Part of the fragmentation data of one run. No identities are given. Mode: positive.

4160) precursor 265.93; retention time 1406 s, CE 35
- 249.07;100.0

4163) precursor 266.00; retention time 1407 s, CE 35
- 249.03;100.0

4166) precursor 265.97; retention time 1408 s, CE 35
- 245.38;2.2
- 249.01;100.0

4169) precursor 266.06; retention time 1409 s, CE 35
- 244.93;2.7
- 249.09;100.0

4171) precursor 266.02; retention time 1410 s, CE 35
- 245.09;3.5
- 249.03;100.0

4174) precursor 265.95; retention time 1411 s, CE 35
- 245.04;3.0
- 249.06;100.0

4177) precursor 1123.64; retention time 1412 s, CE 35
- 863.44;2.8
- 898.49;2.5
- 994.65;6.5
- 995.60;4.0
- 1037.73;3.2
- 1065.65;100.0
- 1066.64;62.1
- 1067.62;20.3
- 1095.61;3.0
- 1096.72;2.1
- 1105.64;24.4
- 1106.66;15.4
- 1107.73;5.3

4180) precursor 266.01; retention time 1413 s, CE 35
- 249.02;100.0

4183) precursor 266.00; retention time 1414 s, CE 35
- 249.01;100.0

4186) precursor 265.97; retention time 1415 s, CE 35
- 249.05;100.0

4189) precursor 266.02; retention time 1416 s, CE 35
- 249.05;100.0

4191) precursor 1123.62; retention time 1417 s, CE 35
- 994.55;6.8
- 995.58;4.8
- 1037.57;3.8
- 1065.59;100.0
- 1066.60;61.3
- 1067.65;22.3
- 1095.63;3.1
- 1105.61;22.9
- 1106.63;13.3
- 1107.69;6.4

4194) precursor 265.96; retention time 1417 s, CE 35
- 249.05;100.0

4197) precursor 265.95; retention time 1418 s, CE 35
- 249.01;100.0

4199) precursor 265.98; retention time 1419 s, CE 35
- 249.13;100.0

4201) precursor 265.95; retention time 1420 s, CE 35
- 249.08;100.0

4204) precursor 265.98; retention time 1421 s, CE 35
- 249.06;100.0

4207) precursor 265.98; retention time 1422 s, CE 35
- 249.13;100.0

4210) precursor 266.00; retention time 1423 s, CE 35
- 249.16;100.0

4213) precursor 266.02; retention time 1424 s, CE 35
- 249.09;100.0

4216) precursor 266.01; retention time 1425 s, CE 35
- 249.05;100.0

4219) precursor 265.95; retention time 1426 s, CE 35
- 249.05;100.0

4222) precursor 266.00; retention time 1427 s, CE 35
- 249.04;100.0

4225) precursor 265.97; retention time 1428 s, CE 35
- 249.00;100.0

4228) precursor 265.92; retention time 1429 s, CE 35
- 247.12;2.3
- 249.02;100.0

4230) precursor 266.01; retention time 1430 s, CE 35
- 249.09;100.0

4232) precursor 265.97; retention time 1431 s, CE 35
- 249.16;100.0

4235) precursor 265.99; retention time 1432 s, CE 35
- 249.05;100.0

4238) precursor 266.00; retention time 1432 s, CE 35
- 249.02;100.0

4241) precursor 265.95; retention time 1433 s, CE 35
- 249.05;100.0

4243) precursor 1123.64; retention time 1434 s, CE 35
- 863.41;2.7
- 994.60;8.3
- 995.62;5.2
- 1037.62;3.6
- 1038.60;2.6
- 1065.64;100.0
- 1066.66;61.7
- 1067.65;17.2
- 1095.68;3.1
- 1096.76;2.4
- 1105.62;24.4
- 1106.68;13.2
- 1107.68;5.0

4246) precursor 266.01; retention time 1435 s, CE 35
- 249.05;100.0

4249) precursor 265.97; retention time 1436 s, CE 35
- 249.02;100.0

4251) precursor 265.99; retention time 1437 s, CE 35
- 249.02;100.0

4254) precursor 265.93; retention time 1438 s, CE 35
- 249.07;100.0

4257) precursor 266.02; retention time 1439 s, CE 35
- 249.02;100.0

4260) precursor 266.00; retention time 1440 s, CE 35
- 249.10;100.0

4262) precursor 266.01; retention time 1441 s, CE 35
- 249.04;100.0

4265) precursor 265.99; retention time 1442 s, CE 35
- 249.02;100.0

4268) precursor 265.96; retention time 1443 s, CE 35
- 249.03;100.0

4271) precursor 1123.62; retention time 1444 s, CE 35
- 863.58;2.4
- 994.51;8.0
- 995.59;5.1
- 1037.58;4.0
- 1038.56;2.4
- 1065.57;100.0
- 1066.65;65.4
- 1067.70;18.5
- 1095.58;3.0
- 1096.57;2.0
- 1105.59;21.0
- 1106.61;15.9
- 1107.57;4.0

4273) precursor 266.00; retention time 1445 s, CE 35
- 249.01;100.0

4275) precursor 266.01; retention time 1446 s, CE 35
- 249.03;100.0

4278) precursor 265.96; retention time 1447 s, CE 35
- 249.09;100.0

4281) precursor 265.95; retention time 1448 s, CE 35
- 249.05;100.0

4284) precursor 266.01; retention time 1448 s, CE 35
- 249.05;100.0

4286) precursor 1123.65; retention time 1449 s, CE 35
- 863.42;4.4
- 864.54;2.3
- 994.64;9.6
- 995.73;2.6
- 996.70;2.4
- 1037.66;2.6
- 1038.66;3.5
- 1065.59;100.0
- 1066.60;68.6
- 1067.58;20.5
- 1095.56;2.6
- 1105.63;28.3
- 1106.63;17.7
- 1107.72;4.8

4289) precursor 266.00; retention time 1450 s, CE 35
- 249.01;100.0

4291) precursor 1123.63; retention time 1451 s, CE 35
- 863.53;2.8
- 994.54;7.8
- 995.59;3.7
- 1037.61;4.5
- 1038.54;2.8
- 1065.61;100.0
- 1066.63;53.8
- 1067.69;17.3
- 1095.58;3.3
- 1096.74;2.4
- 1105.64;22.5
- 1106.66;15.1
- 1107.74;5.9

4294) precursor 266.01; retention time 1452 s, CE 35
- 249.04;100.0

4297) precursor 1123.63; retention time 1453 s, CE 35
- 863.51;2.6
- 994.56;7.0
- 995.59;5.0
- 1037.64;3.7
- 1038.58;3.4
- 1065.63;100.0
- 1066.65;61.2
- 1067.63;17.9
- 1095.63;2.4
- 1096.66;2.3
- 1105.64;20.6
- 1106.69;15.0
- 1107.60;4.5

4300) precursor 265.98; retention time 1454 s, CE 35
- 249.14;100.0

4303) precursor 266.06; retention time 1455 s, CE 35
- 249.14;100.0

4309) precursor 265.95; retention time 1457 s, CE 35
- 249.04;100.0

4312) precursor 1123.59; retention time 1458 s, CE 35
- 863.43;2.4
- 898.54;2.3
- 994.54;7.0
- 995.70;2.9
- 1037.66;3.5
- 1038.58;2.7
- 1065.63;100.0
- 1066.67;60.6
- 1067.64;15.4
- 1095.62;3.8
- 1096.68;2.0
- 1105.66;24.4
- 1106.67;15.8
- 1107.67;4.0

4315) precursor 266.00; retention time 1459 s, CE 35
- 249.04;100.0

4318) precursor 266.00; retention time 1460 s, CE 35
- 249.07;100.0

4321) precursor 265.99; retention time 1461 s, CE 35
- 249.03;100.0

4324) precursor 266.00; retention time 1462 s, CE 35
- 249.08;100.0

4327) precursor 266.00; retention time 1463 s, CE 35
- 249.05;100.0

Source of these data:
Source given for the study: Lotus japonicus
Acquired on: LTQ-FT (Thermo Fisher Scientific)
Sample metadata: organism: Lotus japonicus; tissue: stem; ecotype: B-129
Study: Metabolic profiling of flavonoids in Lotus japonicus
